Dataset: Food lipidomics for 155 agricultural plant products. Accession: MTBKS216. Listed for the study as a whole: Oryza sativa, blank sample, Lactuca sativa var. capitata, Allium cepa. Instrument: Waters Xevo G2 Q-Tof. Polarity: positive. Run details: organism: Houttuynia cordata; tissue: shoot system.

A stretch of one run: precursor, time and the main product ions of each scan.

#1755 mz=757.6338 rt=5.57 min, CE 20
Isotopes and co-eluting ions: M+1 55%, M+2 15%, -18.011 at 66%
```text
155.1452=0.261
184.0758=0.597
235.1711=0.240
352.1462=0.167
361.3104=0.400
389.2821=0.232
389.3061=1.000
390.3067=0.246
413.3489=0.161
415.3151=0.485
541.4587=0.847
542.4650=0.282
567.4780=0.400
568.4832=0.147
570.4944=0.180
739.5919=0.278
739.6254=0.718
740.6358=0.318
```

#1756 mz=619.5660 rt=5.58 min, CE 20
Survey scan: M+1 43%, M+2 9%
```text
109.1010=0.052
125.1348=0.070
155.1452=0.414
199.1742=0.185
200.1783=0.071
223.2283=0.066
237.1848=0.087
335.2928=0.061
339.2769=0.051
393.3697=0.068
403.3321=0.072
403.3723=0.051
421.4014=1.000
422.4088=0.303
423.3931=0.047
447.4184=0.141
```

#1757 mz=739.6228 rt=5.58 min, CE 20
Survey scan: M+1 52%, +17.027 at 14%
```text
155.1397=0.152
361.3105=1.000
362.3065=0.325
363.3152=0.137
387.3270=0.087
389.2841=0.113
389.3021=0.384
389.3236=0.115
390.3079=0.085
415.3234=0.098
551.4391=0.121
552.4296=0.112
567.4777=0.177
567.5034=0.125
570.4771=0.084
574.3380=0.084
719.7696=0.076
739.6256=0.469
```

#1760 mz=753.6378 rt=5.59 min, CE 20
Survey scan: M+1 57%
```text
223.1696=0.048
361.3098=0.047
377.3135=0.059
377.3457=0.042
403.3615=0.067
415.3236=0.125
416.3329=0.065
429.3354=0.071
551.4483=0.075
552.4468=0.046
565.4640=0.219
566.4620=0.081
569.4615=0.058
583.4688=0.176
584.4713=0.044
735.6308=0.116
736.6328=0.083
753.6376=1.000
```

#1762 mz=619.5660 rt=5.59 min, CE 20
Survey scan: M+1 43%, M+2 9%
```text
123.0819=0.068
155.1364=0.163
155.1450=0.129
193.1627=0.075
199.1601=0.102
199.1672=0.217
199.1861=0.056
200.1561=0.059
237.1821=0.076
238.1879=0.061
277.2122=0.059
291.2755=0.174
321.3114=0.066
419.3752=0.071
421.3898=0.323
421.4039=1.000
422.3990=0.278
447.4183=0.117
```

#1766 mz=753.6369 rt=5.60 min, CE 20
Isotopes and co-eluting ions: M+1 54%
```text
155.1462=0.048
223.1694=0.050
385.3278=0.048
403.3504=0.059
415.3203=0.057
429.3344=0.108
457.3221=0.078
551.4436=0.055
565.4608=0.193
566.4445=0.045
566.4755=0.045
567.4417=0.048
569.4645=0.045
583.4684=0.107
584.4738=0.087
735.6325=0.145
736.6219=0.066
753.6361=1.000
```

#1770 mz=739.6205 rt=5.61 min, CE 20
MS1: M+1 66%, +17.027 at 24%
```text
155.1369=0.293
175.1536=0.173
361.2887=0.276
361.3104=1.000
362.3154=0.415
389.2979=0.346
389.3301=0.209
390.3480=0.172
413.3344=0.397
415.3195=0.357
539.4567=0.205
541.4625=0.166
551.4613=0.334
567.4772=0.499
568.4755=0.306
568.5001=0.266
571.4483=0.344
721.6157=0.169
```

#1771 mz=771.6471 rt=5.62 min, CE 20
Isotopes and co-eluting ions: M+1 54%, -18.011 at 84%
```text
155.1436=0.094
361.3107=0.101
375.3264=0.103
389.3385=0.058
415.3264=0.110
429.3267=0.075
471.3483=0.066
565.4543=0.101
565.4743=0.086
566.4743=0.063
569.4569=0.063
581.4951=0.085
583.4717=0.113
735.6122=0.100
735.6385=0.117
753.6337=1.000
754.6379=0.545
755.6396=0.158
```

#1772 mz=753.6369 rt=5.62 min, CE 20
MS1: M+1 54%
```text
155.1437=0.054
184.0738=0.072
389.3358=0.079
403.3603=0.056
415.3188=0.158
429.3235=0.054
429.3426=0.122
453.3556=0.061
551.4478=0.070
565.4487=0.206
565.4787=0.085
566.4800=0.115
583.4686=0.228
584.4734=0.069
735.6000=0.056
735.6427=0.099
736.6349=0.081
753.6335=1.000
```

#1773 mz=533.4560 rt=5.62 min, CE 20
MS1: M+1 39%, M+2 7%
```text
123.0436=0.041
123.1184=0.018
127.0373=0.040
139.0405=0.314
140.0383=0.087
153.0604=0.042
155.0345=0.197
165.0483=0.016
165.0576=0.058
166.0389=0.069
167.0612=0.057
514.4265=0.038
514.4655=0.034
515.4417=0.018
533.4515=1.000
```

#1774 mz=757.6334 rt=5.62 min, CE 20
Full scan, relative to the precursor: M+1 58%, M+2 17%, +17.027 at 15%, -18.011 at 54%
```text
155.1421=0.839
184.0707=1.000
184.0790=0.325
235.1697=0.194
361.3062=0.191
361.3209=0.171
389.2920=0.140
389.3103=0.271
413.3417=0.341
415.3196=0.737
541.4425=0.227
541.4654=0.246
567.4764=0.777
568.4814=0.338
569.4384=0.188
739.6289=0.537
740.6290=0.368
741.6190=0.180
```

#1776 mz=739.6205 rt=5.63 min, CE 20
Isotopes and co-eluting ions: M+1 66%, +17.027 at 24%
```text
137.1246=0.178
155.1377=0.224
155.1465=0.229
361.3143=1.000
362.3159=0.134
389.3145=0.283
390.3369=0.167
398.3146=0.134
415.3191=0.263
457.3245=0.252
541.4503=0.310
541.4844=0.155
552.4462=0.269
567.4710=0.333
568.4854=0.140
569.4449=0.152
569.4719=0.135
739.6163=0.280
```

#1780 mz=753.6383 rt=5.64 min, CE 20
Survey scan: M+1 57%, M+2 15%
```text
184.0734=0.116
184.0859=0.057
241.2224=0.083
377.3360=0.065
387.3126=0.072
389.3343=0.103
415.3039=0.080
415.3238=0.118
428.3073=0.090
537.4669=0.112
551.4369=0.088
565.4532=0.204
565.4715=0.144
569.4603=0.056
583.4684=0.143
735.6274=0.132
736.6334=0.072
753.6404=1.000
```

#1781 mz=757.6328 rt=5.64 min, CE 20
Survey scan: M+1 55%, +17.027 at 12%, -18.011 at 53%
```text
155.1444=0.559
184.0718=1.000
361.3057=0.420
389.2967=0.314
389.3125=0.241
413.3228=0.205
415.3208=0.912
415.8283=0.337
416.3246=0.390
567.4569=0.223
567.4821=0.967
568.4560=0.237
568.4811=0.429
569.4648=0.499
585.4849=0.201
722.6298=0.320
739.6279=0.941
740.6230=0.511
```

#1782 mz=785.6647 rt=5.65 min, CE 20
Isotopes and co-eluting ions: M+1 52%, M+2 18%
```text
184.0725=0.934
361.2944=0.183
361.3101=0.575
361.3254=0.159
389.3000=0.509
389.3247=0.155
390.3075=0.393
397.3100=0.133
414.3256=0.104
415.3051=0.159
415.3394=0.227
443.3313=0.152
551.4404=0.167
567.4686=0.163
614.5288=0.105
739.6234=1.000
740.6282=0.641
741.6401=0.187
```

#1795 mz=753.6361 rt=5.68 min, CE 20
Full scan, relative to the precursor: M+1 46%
```text
184.0751=0.403
361.3057=0.138
375.3279=0.267
389.3542=0.143
401.3350=0.399
413.3446=0.091
416.3574=0.233
429.3330=0.169
457.3291=0.478
558.4902=0.161
565.4651=0.336
566.4583=0.108
568.4504=0.107
583.4825=0.162
584.4811=0.092
735.6210=0.171
735.6627=0.092
753.6426=1.000
```

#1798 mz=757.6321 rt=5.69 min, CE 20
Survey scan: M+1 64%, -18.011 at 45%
```text
155.1429=0.299
184.0690=0.657
184.0784=0.596
361.3011=0.513
361.3250=0.214
385.3223=0.201
415.3175=1.000
543.4912=0.212
551.4420=0.232
567.4670=0.546
567.4995=0.250
568.4816=0.616
569.4626=0.354
569.4914=0.376
571.5039=0.843
679.6081=0.221
739.6182=0.908
740.6247=0.503
```

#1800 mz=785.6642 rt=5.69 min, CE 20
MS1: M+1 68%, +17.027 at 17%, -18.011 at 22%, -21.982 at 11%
```text
155.1435=0.165
184.0751=1.000
185.0770=0.096
262.1787=0.110
361.3078=0.139
361.3279=0.176
362.2977=0.247
389.3074=0.197
389.3387=0.095
390.3026=0.110
397.3129=0.097
551.5006=0.081
567.4892=0.095
679.5978=0.277
680.6130=0.096
739.6121=0.275
740.6274=0.182
767.6305=0.090
```

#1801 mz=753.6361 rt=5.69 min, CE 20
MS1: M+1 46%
```text
137.1326=0.094
155.1457=0.108
184.0738=0.278
361.2978=0.082
361.3138=0.157
375.3029=0.087
375.3274=0.182
389.3587=0.128
403.3423=0.118
415.3136=0.169
453.3302=0.087
565.4639=0.156
567.4670=0.087
583.4825=0.139
707.6153=0.261
735.6408=0.130
736.5964=0.307
753.6384=1.000
```

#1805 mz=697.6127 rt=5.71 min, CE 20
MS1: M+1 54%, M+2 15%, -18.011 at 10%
```text
155.1452=0.115
335.2929=0.410
336.2971=0.107
361.3112=0.154
363.3203=0.100
375.3192=0.123
389.3446=0.285
390.3441=0.115
417.3311=0.382
501.4655=0.174
525.4763=0.120
535.1200=0.142
543.4766=0.878
544.4644=0.110
544.4875=0.167
545.4891=0.100
679.6061=0.136
697.6215=1.000
```

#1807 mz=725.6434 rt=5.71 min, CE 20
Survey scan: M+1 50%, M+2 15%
```text
417.3293=0.051
445.3466=0.040
445.3708=0.151
571.5058=1.000
572.5134=0.558
573.4897=0.045
573.5191=0.120
679.6043=0.087
```

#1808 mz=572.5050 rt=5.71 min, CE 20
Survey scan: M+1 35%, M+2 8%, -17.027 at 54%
```text
121.0585=0.063
145.0723=0.066
155.1393=0.233
287.1910=0.069
402.3396=0.065
416.3187=0.091
416.3402=0.079
428.3528=0.063
445.3686=0.190
446.3790=0.084
458.3620=0.107
485.3831=0.076
555.4655=0.842
555.4858=1.000
556.4512=0.093
556.4723=0.206
556.5006=0.142
556.6926=0.105
```

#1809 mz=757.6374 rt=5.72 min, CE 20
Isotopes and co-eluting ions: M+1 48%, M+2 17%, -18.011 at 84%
```text
155.1411=0.261
184.0741=0.624
297.2238=0.120
361.3086=0.290
413.3575=0.091
415.3205=0.344
416.3333=0.093
525.4698=0.095
543.4698=0.318
543.4860=0.208
544.4794=0.095
560.5043=0.183
567.4709=0.156
568.4880=0.147
571.5014=1.000
679.5996=0.097
739.6219=0.814
740.6168=0.105
```

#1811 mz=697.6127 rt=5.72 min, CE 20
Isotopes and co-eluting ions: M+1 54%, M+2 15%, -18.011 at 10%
```text
155.1441=0.162
223.2059=0.071
265.2133=0.045
307.2976=0.048
317.2766=0.068
335.2896=0.424
336.3035=0.100
361.3134=0.146
363.3218=0.118
389.3429=0.066
417.3306=0.140
501.4761=0.045
543.4562=0.158
543.4805=0.249
544.4789=0.145
679.5764=0.047
679.6140=0.074
697.6107=1.000
```

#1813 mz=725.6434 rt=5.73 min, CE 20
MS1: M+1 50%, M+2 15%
```text
417.3700=0.046
445.3539=0.040
445.3714=0.088
446.3697=0.046
571.5076=1.000
572.5111=0.447
573.5142=0.103
576.3970=0.098
679.6094=0.107
680.5912=0.055
```

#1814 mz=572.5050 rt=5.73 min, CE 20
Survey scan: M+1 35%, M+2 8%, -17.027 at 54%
```text
105.0675=0.078
133.0658=0.071
190.1325=0.065
273.1783=0.116
274.1879=0.061
291.2366=0.120
303.2006=0.080
361.3389=0.150
369.3098=0.085
383.3389=0.087
445.3508=0.174
445.3830=0.139
555.4844=1.000
555.6440=0.155
556.4694=0.176
556.5007=0.066
557.4908=0.123
572.5109=0.284
```

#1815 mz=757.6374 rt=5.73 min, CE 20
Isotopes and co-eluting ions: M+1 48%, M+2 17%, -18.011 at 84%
```text
155.1419=0.299
155.1550=0.169
184.0717=1.000
361.3077=0.603
362.3144=0.207
389.3412=0.219
415.3178=0.343
415.3398=0.172
541.4719=0.139
543.4783=0.317
551.4349=0.251
567.4805=0.129
571.5117=0.946
679.6028=0.363
739.6153=0.361
739.6495=0.210
740.6221=0.126
740.6537=0.319
```

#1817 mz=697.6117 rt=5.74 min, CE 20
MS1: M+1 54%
```text
155.1459=0.176
223.2053=0.041
237.2210=0.047
307.3029=0.080
335.2955=0.475
336.2959=0.087
361.3070=0.117
363.3224=0.129
389.3425=0.059
417.3354=0.056
501.4712=0.064
502.4724=0.043
525.4707=0.053
543.4776=0.214
679.5880=0.067
679.6163=0.047
680.6000=0.053
697.6078=1.000
```

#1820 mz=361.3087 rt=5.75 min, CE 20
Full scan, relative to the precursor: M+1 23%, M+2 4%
```text
109.0296=0.034
109.0663=0.015
121.0587=0.065
123.0426=0.035
124.0816=0.012
132.0576=0.010
136.0536=0.009
147.1206=0.015
149.0610=0.009
155.1364=0.011
158.1026=0.016
163.9060=0.009
205.1133=0.009
207.1721=0.023
235.1738=0.083
249.1891=0.033
262.1765=0.014
361.3108=1.000
```

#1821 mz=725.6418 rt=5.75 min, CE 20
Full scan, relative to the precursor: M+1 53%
```text
415.3642=0.050
417.3472=0.040
445.3704=0.091
525.4617=0.043
571.5085=1.000
572.5130=0.369
574.3702=0.059
679.5975=0.062
680.5430=0.179
```

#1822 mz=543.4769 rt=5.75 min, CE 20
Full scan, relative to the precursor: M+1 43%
```text
111.1124=0.054
121.0662=0.071
131.0856=0.083
233.1931=0.463
263.1968=0.958
264.1987=0.069
264.2130=0.103
389.3324=0.949
389.3492=1.000
390.3263=0.063
390.3483=0.288
391.3465=0.143
430.3923=0.066
527.4806=0.784
527.5057=0.157
528.4711=0.318
528.4969=0.481
543.4716=0.085
```

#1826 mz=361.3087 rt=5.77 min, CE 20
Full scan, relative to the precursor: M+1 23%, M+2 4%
```text
105.0704=0.030
109.0289=0.042
109.0607=0.034
121.1016=0.015
123.0404=0.023
123.0539=0.012
125.0601=0.018
133.1017=0.026
135.1199=0.012
139.0693=0.013
179.1447=0.015
197.1385=0.012
207.1634=0.014
220.1046=0.015
231.1680=0.028
236.1740=0.035
263.1921=0.013
361.3128=1.000
```

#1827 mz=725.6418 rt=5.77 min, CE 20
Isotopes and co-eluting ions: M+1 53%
```text
105.0722=0.060
109.9997=0.231
372.3218=0.052
401.3361=0.059
417.3320=0.096
418.2632=0.045
445.3700=0.107
451.3606=0.217
525.4659=0.098
544.4744=0.146
571.5117=1.000
572.5082=0.309
662.5638=0.221
679.5720=0.049
679.6133=0.171
680.6094=0.088
706.6151=0.126
710.6550=0.098
```

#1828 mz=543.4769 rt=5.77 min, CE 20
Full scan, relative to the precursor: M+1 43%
```text
233.1754=0.041
263.2020=0.245
389.3430=0.418
390.3453=0.240
417.2310=0.042
527.4818=1.000
528.4836=0.347
```

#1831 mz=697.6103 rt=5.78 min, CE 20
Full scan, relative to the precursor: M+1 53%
```text
155.1443=0.105
237.2216=0.044
251.2001=0.057
335.2932=0.442
336.2956=0.084
361.3095=0.096
363.3133=0.061
363.3283=0.151
364.3259=0.044
389.3389=0.044
417.3275=0.043
499.4512=0.048
501.4497=0.049
543.4761=0.130
544.4495=0.062
679.6060=0.094
680.5976=0.061
697.6091=1.000
```

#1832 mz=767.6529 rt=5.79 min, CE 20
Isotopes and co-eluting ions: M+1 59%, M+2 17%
```text
155.1430=0.059
389.3416=0.076
391.3553=0.067
415.3199=0.171
417.3738=0.050
443.3518=0.121
457.3211=0.049
551.4434=0.114
569.4672=0.055
579.4651=0.074
579.4866=0.121
580.4787=0.072
597.4838=0.260
598.4717=0.058
598.4935=0.058
749.6443=0.126
750.6445=0.072
767.6538=1.000
```

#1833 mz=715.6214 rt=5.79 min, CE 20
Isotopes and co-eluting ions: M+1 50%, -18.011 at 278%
```text
155.1469=0.185
263.2050=0.181
304.1697=0.171
335.2928=0.259
336.2986=0.128
361.3098=1.000
362.3123=0.269
363.3329=0.232
389.3427=0.513
417.3358=0.160
500.4419=0.197
527.4684=0.148
543.4766=0.338
543.4954=0.120
544.4849=0.145
697.6015=0.484
697.6277=0.361
698.6196=0.463
```

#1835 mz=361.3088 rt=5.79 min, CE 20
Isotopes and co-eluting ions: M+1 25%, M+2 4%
```text
109.0250=0.033
109.0320=0.033
119.0849=0.021
121.1032=0.026
123.0385=0.013
135.0807=0.018
151.1024=0.012
158.1926=0.014
164.0771=0.012
164.0868=0.019
207.1711=0.029
235.1636=0.012
249.1889=0.028
250.1902=0.013
263.1998=0.060
353.0338=0.021
359.2824=0.012
361.3094=1.000
```

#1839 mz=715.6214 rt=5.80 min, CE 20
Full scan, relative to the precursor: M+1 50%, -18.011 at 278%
```text
155.1438=0.274
156.1456=0.133
181.1650=0.225
338.3172=0.307
361.3083=0.988
362.3108=0.436
363.3193=0.220
389.3361=1.000
390.3535=0.198
417.3338=0.291
418.3414=0.265
543.4671=0.575
543.4896=0.367
544.4794=0.475
555.4537=0.143
697.6035=0.819
697.6329=0.483
698.6149=0.493
```

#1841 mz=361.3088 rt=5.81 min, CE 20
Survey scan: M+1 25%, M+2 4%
```text
105.0291=0.016
105.0714=0.022
107.0846=0.018
109.0291=0.020
120.0896=0.271
125.0579=0.035
135.0698=0.045
137.0588=0.016
149.0965=0.017
151.1180=0.020
162.9628=0.031
171.1403=0.015
207.1764=0.018
234.1870=0.015
235.1691=0.096
235.1839=0.076
301.2142=0.023
361.3090=1.000
```

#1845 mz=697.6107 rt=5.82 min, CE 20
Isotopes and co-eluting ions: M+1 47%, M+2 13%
```text
107.0829=0.101
155.1432=0.121
265.2177=0.099
317.2938=0.061
335.2938=0.604
336.3028=0.142
361.3011=0.145
363.3250=0.146
389.3235=0.059
389.3465=0.064
418.3374=0.057
501.4578=0.098
525.4625=0.052
543.4809=0.230
544.4682=0.061
679.5855=0.065
679.6190=0.087
697.6153=1.000
```

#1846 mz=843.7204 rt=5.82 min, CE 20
```text
109.1049=0.125
121.0955=0.130
184.0702=0.171
211.1698=0.085
383.3649=1.000
384.3596=0.373
384.3735=0.344
443.3525=0.085
447.2452=0.295
486.3500=0.177
567.3780=0.228
579.4775=0.126
597.4816=0.121
602.8983=0.113
739.6235=0.094
767.6364=0.529
767.6876=0.160
768.6539=0.274
```

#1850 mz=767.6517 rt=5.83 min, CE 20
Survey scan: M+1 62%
```text
155.1450=0.067
363.3208=0.056
389.3230=0.061
389.3436=0.109
405.3327=0.045
415.3155=0.117
416.3315=0.045
443.3534=0.069
443.3747=0.049
551.4505=0.051
579.4815=0.180
580.4803=0.068
595.5089=0.047
597.4733=0.088
597.5017=0.059
749.6358=0.131
750.6505=0.053
767.6520=1.000
```

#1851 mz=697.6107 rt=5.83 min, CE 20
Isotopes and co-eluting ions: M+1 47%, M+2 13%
```text
105.0815=0.077
155.1418=0.286
156.1461=0.092
233.1893=0.089
265.2112=0.119
335.2954=1.000
336.2977=0.229
349.1465=0.088
361.2929=0.086
361.3129=0.078
389.3248=0.204
390.3508=0.085
501.4657=0.086
525.4632=0.090
543.4781=0.447
544.4769=0.172
679.5921=0.205
680.6027=0.112
```

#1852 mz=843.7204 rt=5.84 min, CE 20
```text
161.1323=0.073
184.0657=0.199
184.0794=0.176
217.2005=0.082
223.1744=0.096
243.2148=0.071
361.3243=0.086
383.3618=0.430
383.3775=0.384
384.3643=0.092
384.3910=0.076
385.3812=0.114
425.3062=0.089
569.4709=0.134
595.4568=0.074
661.5815=0.374
767.6576=1.000
768.6573=0.363
```

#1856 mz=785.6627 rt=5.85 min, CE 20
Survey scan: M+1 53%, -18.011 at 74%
```text
155.1433=0.109
184.0739=0.096
361.2940=0.102
361.3132=0.138
389.3411=0.199
415.3197=0.152
443.3530=0.080
485.3620=0.060
551.4647=0.073
569.4571=0.097
579.4725=0.147
595.5094=0.061
597.4945=0.167
749.6362=0.130
750.6441=0.084
767.6543=1.000
768.6559=0.552
769.6639=0.142
```

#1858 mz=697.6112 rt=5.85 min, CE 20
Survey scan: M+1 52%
```text
155.1424=0.156
155.1500=0.081
307.3089=0.074
335.2917=0.514
361.3237=0.099
363.3251=0.153
364.3218=0.128
389.3418=0.089
417.3188=0.071
417.3507=0.085
543.4686=0.174
543.4897=0.114
544.4647=0.119
544.4996=0.108
669.6407=0.077
670.6213=0.117
680.6016=0.122
697.6137=1.000
```

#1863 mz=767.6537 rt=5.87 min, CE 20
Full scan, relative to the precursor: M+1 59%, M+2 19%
```text
389.3291=0.182
389.3535=0.107
415.3064=0.061
415.3283=0.049
417.3725=0.042
425.3381=0.048
443.3513=0.064
444.3697=0.047
457.3369=0.042
485.3625=0.092
551.4548=0.082
569.4524=0.084
579.4868=0.167
595.4722=0.059
597.4783=0.136
749.6284=0.136
749.6627=0.053
767.6542=1.000
```

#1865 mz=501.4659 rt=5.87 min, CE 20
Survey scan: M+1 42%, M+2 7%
```text
105.0732=0.623
109.1061=0.668
115.1074=0.374
119.0835=0.505
121.0688=0.295
133.1044=1.000
147.1212=0.368
151.1507=0.353
155.1398=0.490
161.1272=0.653
194.1516=0.811
255.2159=0.310
329.3198=0.326
465.4504=0.305
474.9382=0.395
483.4586=0.610
484.4576=0.553
501.4606=0.374
```

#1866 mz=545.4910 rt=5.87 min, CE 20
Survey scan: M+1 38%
```text
105.0635=0.100
165.0588=0.052
372.9127=0.049
373.2973=0.044
391.3529=0.078
527.3689=0.066
527.4315=0.070
527.4855=1.000
528.4894=0.275
```

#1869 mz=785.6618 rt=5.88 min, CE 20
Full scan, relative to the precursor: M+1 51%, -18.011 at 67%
```text
155.1445=0.133
184.0738=0.258
361.2969=0.100
361.3147=0.146
387.3282=0.112
389.3376=0.221
415.3322=0.264
443.3479=0.160
579.4786=0.138
580.4796=0.110
595.4727=0.179
597.4971=0.149
739.6290=0.153
749.6340=0.128
750.6459=0.158
767.6524=1.000
768.6571=0.740
769.6523=0.126
```

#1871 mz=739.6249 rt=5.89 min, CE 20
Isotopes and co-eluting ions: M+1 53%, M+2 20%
```text
155.1414=0.173
155.1472=0.083
263.2080=0.158
361.3076=1.000
361.3287=0.179
387.3197=0.278
388.3315=0.161
389.3285=0.212
413.3305=0.203
415.3190=0.131
543.4788=0.135
552.4480=0.133
567.4789=0.223
568.4775=0.126
569.4689=0.181
571.5035=0.098
585.5121=0.369
588.0005=0.168
```

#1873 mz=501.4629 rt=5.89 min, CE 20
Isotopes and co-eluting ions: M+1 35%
```text
105.0695=0.215
109.0941=1.000
109.1079=0.241
121.0664=0.191
136.1209=0.114
137.1329=0.163
137.1395=0.185
143.0911=0.114
151.0800=0.139
159.1167=0.150
176.1492=0.180
257.2182=0.142
291.3167=0.234
345.3274=0.152
365.3358=0.542
483.4628=0.218
484.4569=0.150
485.4474=0.540
```

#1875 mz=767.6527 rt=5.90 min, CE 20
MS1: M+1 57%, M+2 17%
```text
155.1442=0.453
361.2953=0.311
361.3130=0.442
369.2910=0.504
377.2978=0.390
389.3345=0.369
397.2970=0.418
415.3277=0.399
443.3510=0.579
552.4464=0.299
569.4680=0.407
579.4691=1.000
595.5067=0.481
596.4802=0.419
597.4804=0.253
749.6294=0.546
749.6719=0.337
750.6386=0.483
```

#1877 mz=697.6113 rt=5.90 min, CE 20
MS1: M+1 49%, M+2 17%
```text
155.1440=0.058
223.2095=0.065
251.2036=0.099
267.2119=0.070
271.1878=0.073
295.7555=0.068
335.2925=0.406
337.3012=0.128
387.3207=0.069
391.3322=0.067
417.3262=0.152
525.4648=0.064
543.4819=0.271
544.4908=0.126
586.4801=0.082
669.6215=0.088
680.6166=0.139
697.6204=1.000
```

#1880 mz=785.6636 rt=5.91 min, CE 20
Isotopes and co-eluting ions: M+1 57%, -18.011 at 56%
```text
155.1445=0.139
184.0656=0.120
184.0731=0.277
361.3140=0.286
362.3085=0.089
389.3413=0.340
413.3193=0.124
415.3199=0.209
443.3417=0.172
444.3599=0.109
485.3568=0.089
569.4801=0.174
579.4857=0.142
597.4788=0.140
739.6080=0.139
767.6580=1.000
768.6601=0.633
769.6568=0.203
```

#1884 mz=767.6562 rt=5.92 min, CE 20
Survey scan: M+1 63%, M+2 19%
```text
155.1465=0.105
315.1801=0.098
361.3038=0.110
361.3194=0.126
389.2945=0.189
389.3369=0.246
390.3429=0.169
417.3355=0.168
417.3753=0.098
418.3395=0.077
443.3544=0.107
458.3168=0.081
569.4867=0.125
579.4753=0.273
580.4761=0.139
749.6311=0.083
750.6439=0.111
767.6540=1.000
```

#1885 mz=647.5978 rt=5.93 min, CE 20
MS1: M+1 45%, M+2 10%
```text
109.0993=0.086
155.1427=0.162
183.1720=0.133
199.1697=0.100
227.2006=0.086
237.2193=0.248
239.1961=0.076
335.3378=0.116
421.3592=0.081
421.3829=0.157
421.4060=0.772
422.4083=0.220
447.4208=0.168
448.4107=0.236
449.4352=1.000
450.4339=0.172
451.4542=0.079
475.4478=0.151
```

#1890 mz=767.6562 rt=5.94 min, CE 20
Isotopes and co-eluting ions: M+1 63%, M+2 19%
```text
155.1458=0.364
233.1859=1.000
361.3078=0.417
389.3054=0.489
389.3374=0.693
405.3340=0.427
415.3136=0.173
417.3397=0.758
418.3496=0.245
443.3574=0.312
567.4396=0.205
569.4749=0.199
569.5145=0.248
571.4587=0.260
579.4922=0.317
595.5028=0.226
749.6573=0.660
750.6457=0.237
```

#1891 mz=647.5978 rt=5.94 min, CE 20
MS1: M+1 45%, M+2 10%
```text
109.0999=0.096
155.1497=0.064
183.1738=0.145
199.1664=0.071
200.1770=0.069
227.1961=0.069
227.2058=0.053
237.1753=0.046
421.4037=1.000
422.4008=0.189
423.4015=0.063
447.4106=0.118
449.4166=0.284
449.4357=0.608
450.4385=0.377
451.4352=0.170
475.4423=0.113
475.4678=0.072
```

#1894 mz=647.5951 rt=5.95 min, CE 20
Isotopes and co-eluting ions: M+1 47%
```text
109.0987=0.136
155.1458=0.129
183.1726=0.089
183.1824=0.067
195.1756=0.055
199.1688=0.123
200.1739=0.053
211.1801=0.045
227.2020=0.064
404.3864=0.042
421.4066=1.000
422.4095=0.228
447.4125=0.077
447.4325=0.048
449.4347=0.860
450.4319=0.227
450.4501=0.077
475.4564=0.047
```

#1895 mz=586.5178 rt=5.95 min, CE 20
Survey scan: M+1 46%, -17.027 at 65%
```text
155.1369=0.048
569.4911=1.000
570.4766=0.222
570.5030=0.276
```

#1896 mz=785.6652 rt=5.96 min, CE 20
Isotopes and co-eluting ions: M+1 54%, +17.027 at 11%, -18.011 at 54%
```text
155.1434=0.349
184.0726=0.313
361.3043=0.238
389.2981=0.234
389.3385=0.303
415.3197=0.274
416.3309=0.150
417.3383=0.204
443.3432=0.287
580.4916=0.180
595.5103=0.227
597.4989=0.177
613.5121=0.146
739.6425=0.185
749.6542=0.148
767.6559=1.000
768.6552=0.802
769.6548=0.304
```

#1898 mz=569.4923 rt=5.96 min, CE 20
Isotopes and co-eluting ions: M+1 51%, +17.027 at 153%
```text
117.0665=0.032
123.1123=0.043
137.1259=0.073
145.0611=0.034
147.0427=0.039
147.1190=0.034
155.1501=0.034
184.1750=0.110
194.1045=0.032
241.1891=0.028
311.2334=0.079
343.2391=0.028
398.3311=0.050
415.3098=0.029
426.3517=0.043
441.3848=0.048
527.4781=0.040
569.4940=1.000
```

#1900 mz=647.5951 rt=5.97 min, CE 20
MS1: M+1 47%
```text
109.1024=0.061
123.1123=0.051
155.1425=0.109
183.1771=0.101
199.1666=0.077
205.2036=0.059
227.1946=0.079
239.2001=0.057
421.4034=1.000
422.4057=0.137
422.4233=0.066
423.4198=0.060
447.4308=0.088
449.4035=0.353
449.4375=0.814
450.4384=0.274
475.4522=0.141
556.4940=0.074
```

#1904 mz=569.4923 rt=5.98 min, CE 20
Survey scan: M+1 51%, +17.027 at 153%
```text
105.0729=0.073
121.1015=0.070
131.0899=0.124
133.1105=0.073
134.0778=0.071
145.0591=0.084
166.8783=0.108
190.0962=0.186
271.2043=0.092
274.1893=0.078
287.2217=0.053
311.2566=0.053
379.3319=0.056
387.3317=0.054
397.3548=0.064
416.3210=0.076
458.3537=0.059
569.4941=1.000
```

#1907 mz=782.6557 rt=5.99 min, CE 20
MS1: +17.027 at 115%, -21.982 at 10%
```text
135.1169=0.449
147.1173=0.343
151.0771=0.990
155.1433=0.379
184.0717=1.000
317.2055=0.862
389.3083=0.565
417.3516=0.347
443.3555=0.574
471.3528=0.442
579.4680=0.381
595.5046=0.489
597.4760=0.348
611.5038=0.409
612.4987=0.410
749.6323=0.424
763.6550=0.360
767.6483=0.838
```

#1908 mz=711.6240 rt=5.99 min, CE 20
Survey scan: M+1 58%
```text
155.1457=0.179
333.2859=0.141
335.2911=0.148
349.3091=0.260
350.3212=0.058
361.3049=0.109
361.3214=0.083
362.3083=0.063
363.3329=0.091
387.3297=0.076
388.3213=0.054
537.4811=0.062
539.4583=0.051
541.4525=0.061
542.4623=0.066
557.4907=0.122
693.6228=0.070
711.6261=1.000
```

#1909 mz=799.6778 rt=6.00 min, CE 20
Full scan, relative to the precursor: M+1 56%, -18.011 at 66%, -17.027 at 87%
```text
155.1435=0.094
361.3087=0.115
375.3304=0.178
389.3392=0.086
407.3359=0.062
415.3537=0.066
429.3396=0.062
443.3435=0.071
565.4617=0.079
567.4597=0.079
583.4691=0.127
593.4944=0.091
611.5026=0.144
763.6545=0.081
764.6633=0.074
781.6690=1.000
782.6735=0.519
783.6694=0.211
```

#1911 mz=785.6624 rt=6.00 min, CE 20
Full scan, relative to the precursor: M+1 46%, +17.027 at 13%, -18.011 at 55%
```text
149.1364=0.258
155.1463=0.325
184.0788=0.399
361.3102=0.479
389.2994=0.532
389.3394=0.240
415.3234=0.311
417.3548=0.431
432.3710=0.259
443.3552=0.241
541.4503=0.279
569.4882=0.680
570.4924=0.280
579.4727=0.255
595.5065=0.548
749.6397=0.319
767.6414=1.000
768.6597=0.559
```

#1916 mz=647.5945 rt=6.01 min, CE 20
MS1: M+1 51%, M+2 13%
```text
109.0989=0.084
109.1065=0.203
123.1151=0.077
155.1360=0.069
155.1463=0.073
183.1723=0.192
199.1739=0.084
263.2456=0.071
265.2182=0.111
421.3999=0.717
421.4202=0.413
422.4073=0.196
447.4364=0.115
449.4268=1.000
450.4303=0.308
450.4524=0.071
475.4480=0.112
476.4526=0.099
```

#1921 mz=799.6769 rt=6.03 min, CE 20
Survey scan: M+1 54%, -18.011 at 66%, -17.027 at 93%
```text
375.3266=0.084
389.3418=0.088
403.3608=0.070
415.3117=0.077
443.3521=0.086
579.4705=0.077
583.4798=0.056
593.4901=0.076
609.5107=0.056
611.4819=0.110
611.5284=0.058
763.6395=0.103
764.6546=0.089
781.6673=1.000
782.6785=0.650
783.6746=0.164
783.6991=0.065
784.6628=0.125
```

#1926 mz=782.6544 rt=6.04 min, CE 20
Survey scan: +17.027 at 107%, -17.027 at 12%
```text
107.0814=0.185
109.1037=0.545
121.0978=0.182
147.1156=0.202
149.1353=0.402
151.0762=1.000
184.0752=0.358
220.2100=0.406
389.3314=0.255
569.4828=0.185
593.4869=0.208
594.4893=0.218
595.5004=0.189
597.4799=0.189
747.6033=0.446
748.6204=0.229
767.6516=0.242
767.6744=0.289
```

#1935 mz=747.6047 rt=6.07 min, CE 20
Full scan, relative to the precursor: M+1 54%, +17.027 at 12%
```text
109.1037=0.254
119.0899=0.252
121.1011=0.333
123.1224=0.271
136.1211=0.139
147.1194=0.197
151.0773=1.000
159.1194=0.260
161.1279=0.133
175.0785=0.135
187.1465=0.135
202.1744=0.167
203.1810=0.134
213.1638=0.150
215.1854=0.165
259.1641=0.144
665.5162=0.264
685.6525=0.345
```
